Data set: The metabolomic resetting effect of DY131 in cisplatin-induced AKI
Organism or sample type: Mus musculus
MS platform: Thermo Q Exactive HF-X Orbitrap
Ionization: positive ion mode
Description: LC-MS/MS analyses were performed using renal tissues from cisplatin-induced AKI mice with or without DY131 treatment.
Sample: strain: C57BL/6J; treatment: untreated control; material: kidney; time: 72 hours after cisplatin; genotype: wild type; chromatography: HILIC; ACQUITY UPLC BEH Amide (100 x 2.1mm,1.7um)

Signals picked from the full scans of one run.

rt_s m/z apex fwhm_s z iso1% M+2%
154 224.1 2.8e4 7 - - -
155 288.3 1.4e5 26 - - -
155 200.0 8.6e4 16 - - -
156 162.1 2.1e5 25 - - -
156 178.1 1.6e5 15 - - -
156 247.1 1.5e5 16 - - -
156 142.1 8.8e4 64 - - -
156 151.1 3.4e5 6 - - -
156 154.1 2.5e5 7 - - -
156 290.1 1.5e5 8 - - -
156 95.1 1.2e5 11 - - -
156 143.1 9.8e4 40 - - -
156 325.1 9.4e4 7 - - -
156 272.3 7.3e4 5 - - -
157 368.4 2.6e5 6 1 30 -
157 283.1 1.3e5 9 - - -
157 414.3 1.2e5 4 - - -
157 156.1 4.3e4 15 - - -
158 366.3 3.3e5 6 1 18 -
158 193.1 2.1e5 8 - - -
159 222.1 3.4e5 21 - - -
159 84.1 3.0e5 5 - - -
159 165.1 2.3e5 18 - - -
159 88.1 9.5e4 4 - - -
160 256.3 2.4e5 9 - - -
160 882.6 1.4e5 4 - - -
160 361.3 1.0e5 6 - - -
160 557.3 8.6e4 10 - - -
161 147.0 3.3e5 37 - - -
161 340.3 1.7e5 4 - - -
162 508.3 2.5e5 5 - - -
162 633.5 2.2e5 5 - - -
163 862.6 2.0e5 10 - - -
164 139.0 2.8e5 4 - - -
165 607.5 1.6e5 6 - - -
167 74.7 1.3e5 11 - - -
173 256.3 2.7e5 9 - - -
174 603.5 1.5e5 4 - - -
175 575.5 3.2e5 4 - - -
175 201.0 1.6e5 12 - - -
